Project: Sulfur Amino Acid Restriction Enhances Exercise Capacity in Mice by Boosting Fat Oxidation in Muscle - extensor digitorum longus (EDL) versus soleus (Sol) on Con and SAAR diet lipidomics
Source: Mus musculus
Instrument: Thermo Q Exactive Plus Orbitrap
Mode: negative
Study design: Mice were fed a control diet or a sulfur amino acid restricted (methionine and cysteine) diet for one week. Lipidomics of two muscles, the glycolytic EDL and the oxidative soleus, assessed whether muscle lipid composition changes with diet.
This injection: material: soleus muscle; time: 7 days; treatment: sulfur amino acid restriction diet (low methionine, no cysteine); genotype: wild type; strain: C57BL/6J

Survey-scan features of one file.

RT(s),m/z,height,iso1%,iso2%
940,651.477,3.7e6,45,32
940,752.560,3.6e6,45,16
940,625.506,2.9e6,40,-
940,339.200,2.8e6,20,7
940,265.148,2.3e6,12,-
940,297.153,2.1e6,17,11
942,821.632,6.0e6,50,43
942,788.560,5.4e6,46,-
942,806.571,2.5e6,49,15
942,435.203,1.4e6,22,-
943,845.676,4.9e7,53,15
943,746.606,1.1e7,48,13
943,702.546,8.9e6,43,12
943,381.374,6.0e6,26,3
943,848.649,3.6e6,60,-
943,927.678,2.5e6,56,19
943,718.575,1.6e6,-,-
943,726.638,1.6e6,-,-
943,293.176,1.6e6,20,-
945,762.601,3.3e7,49,13
945,742.632,5.5e6,-,-
945,844.588,1.6e6,-,-
946,705.678,2.9e6,51,14
947,871.691,5.8e7,55,16
947,834.624,2.9e6,52,38
947,847.647,2.9e6,-,-
949,858.669,6.7e6,51,16
949,953.694,3.1e6,58,22
949,859.589,2.7e6,-,-
949,798.645,2.4e6,45,-
951,626.549,5.1e6,40,8
951,599.529,2.4e6,39,31
951,738.346,2.3e6,35,8
953,623.574,1.9e7,43,10
953,699.522,7.0e6,51,-
953,638.573,1.5e6,47,14
953,884.683,1.3e6,60,-
954,728.561,1.8e7,46,13
956,651.521,1.5e7,44,10
956,751.575,2.3e6,-,-
956,675.522,1.6e6,47,-
957,778.575,6.3e6,48,-
957,874.657,4.2e6,54,17
958,675.667,2.7e6,44,11
961,725.537,5.2e6,50,-
961,780.589,1.9e6,45,13
963,842.674,2.5e6,54,13
964,802.576,1.0e7,52,-
964,701.537,2.9e6,48,14
965,677.537,2.1e7,46,11
965,868.689,3.9e6,56,16
965,493.499,3.0e6,38,7
965,844.645,1.5e6,63,50
965,653.493,1.4e6,49,35
967,859.692,2.2e7,56,16
967,772.587,3.2e6,47,12
967,707.668,2.3e6,49,13
967,835.647,1.9e6,57,50
967,941.694,1.7e6,54,18
968,754.577,1.6e6,42,-
970,395.389,8.7e6,28,4
972,804.589,2.3e6,46,-
972,727.553,1.4e6,-,-
975,727.637,1.3e7,50,14
975,652.589,7.2e6,46,10
975,730.612,2.2e6,47,15
975,655.564,1.7e6,44,11
977,627.522,4.5e6,37,8
977,507.515,1.8e6,35,7
984,653.537,2.0e7,43,10
984,629.493,1.8e6,40,30
984,697.545,1.6e6,45,12
986,849.663,3.6e6,50,39
986,678.605,3.3e6,43,9
986,955.710,2.6e6,56,18
986,876.680,1.5e6,59,18
988,873.707,3.7e7,56,16
991,886.699,1.6e7,54,18
991,826.677,4.2e6,53,15
991,707.596,2.8e6,45,12
991,889.673,2.1e6,59,20
991,968.702,1.3e6,62,23
992,704.621,1.2e7,50,12
992,862.655,5.8e6,51,40
993,679.553,1.7e7,41,10
993,409.405,5.7e6,28,4
995,766.377,7.2e6,36,9
995,727.553,5.2e6,50,-
996,651.605,1.0e7,43,12
996,666.605,2.2e6,42,13
999,703.553,1.5e7,48,14
999,717.714,1.6e6,54,15
1002,870.705,8.1e6,57,17
1002,846.660,3.8e6,56,42
1002,566.552,1.6e6,38,8
1006,692.621,4.2e6,44,10
1007,887.723,1.5e6,-,-
1009,683.196,2.2e6,40,63
1010,535.546,1.9e6,44,8
1013,755.668,2.2e6,54,15
1016,680.621,4.1e7,48,12
1016,656.577,3.8e6,47,38
1016,620.599,2.7e6,44,11
1017,683.596,6.7e6,44,17
1017,423.421,5.9e6,31,4
1019,706.636,6.4e7,50,13
1019,682.592,6.2e6,-,-
1019,646.614,3.7e6,48,13
1020,709.610,6.2e6,46,13
1020,655.553,3.5e6,31,6
1026,681.569,3.1e6,30,-
1027,917.708,1.4e6,59,-
1034,697.611,2.9e6,42,-
1034,670.592,2.8e6,43,32
1034,797.382,1.3e6,42,11
1035,694.637,3.0e7,49,13
1035,794.409,1.1e7,40,10
1035,745.455,2.7e6,61,26
1035,634.614,1.8e6,45,10
1035,759.759,1.5e6,60,19
1038,437.436,5.2e6,32,5
1038,943.725,2.2e6,61,-
1038,930.717,1.8e6,56,20
1039,594.583,1.5e6,39,10
1045,623.610,2.1e6,41,11
1048,969.740,2.2e6,68,-
1051,919.724,3.0e6,59,-
1052,708.652,5.4e7,49,13
1052,711.626,4.9e6,48,13
1052,684.609,4.7e6,49,35
1052,648.630,3.1e6,45,12
1056,683.584,2.6e6,-,-
1059,759.626,4.2e7,50,14
1059,743.632,2.1e7,51,13
1059,739.658,6.5e6,50,12
1059,945.741,6.0e6,66,-
1059,451.452,3.0e6,35,6
1060,921.696,1.5e6,65,-
1067,971.756,5.8e6,63,-
1067,947.711,1.8e6,95,64
1069,822.440,1.3e7,42,12
1069,722.668,3.4e6,-,-
1069,723.663,3.4e6,42,-
1073,921.740,2.8e6,60,-
1076,465.468,3.3e6,35,6
1079,947.756,6.8e6,66,21
1079,923.711,1.6e6,71,55
1084,973.772,6.6e6,65,22
1084,949.727,1.5e6,90,66
1094,479.484,1.7e6,38,-
1095,265.148,1.7e6,13,6
1101,850.472,9.1e6,45,13
1101,853.445,1.7e6,45,13
1109,493.499,1.9e6,38,-
1115,665.501,1.3e6,52,13
1118,793.615,9.6e6,-,-
1118,794.620,9.1e6,40,11
1129,878.503,6.4e6,47,14
1134,521.530,1.4e6,40,-
1139,311.169,3.6e6,-,-
1139,325.185,3.4e6,-,-
1139,297.153,1.8e6,-,-
1141,339.200,2.5e6,21,-
1147,715.613,3.8e6,-,-
1147,720.591,1.4e6,-,-
1148,885.675,1.9e6,65,44
1154,906.534,2.2e6,52,15
1155,911.691,2.0e6,64,46
1158,861.677,6.1e6,65,27
1164,887.691,2.9e6,61,44
1171,913.706,2.1e6,68,47
1171,937.750,1.4e6,65,-
1182,889.706,1.4e6,63,46
1182,913.750,1.4e6,65,19
1189,939.766,1.9e6,66,22
1189,915.721,1.7e6,66,45
1200,915.766,1.3e6,65,18
1204,465.307,3.2e6,30,-
1207,941.782,1.8e6,65,23
1211,917.737,2.1e6,70,47
1231,919.753,2.3e6,63,47
1233,946.772,1.4e6,76,31
1235,945.769,1.4e6,-,-
1249,921.769,1.6e6,71,48
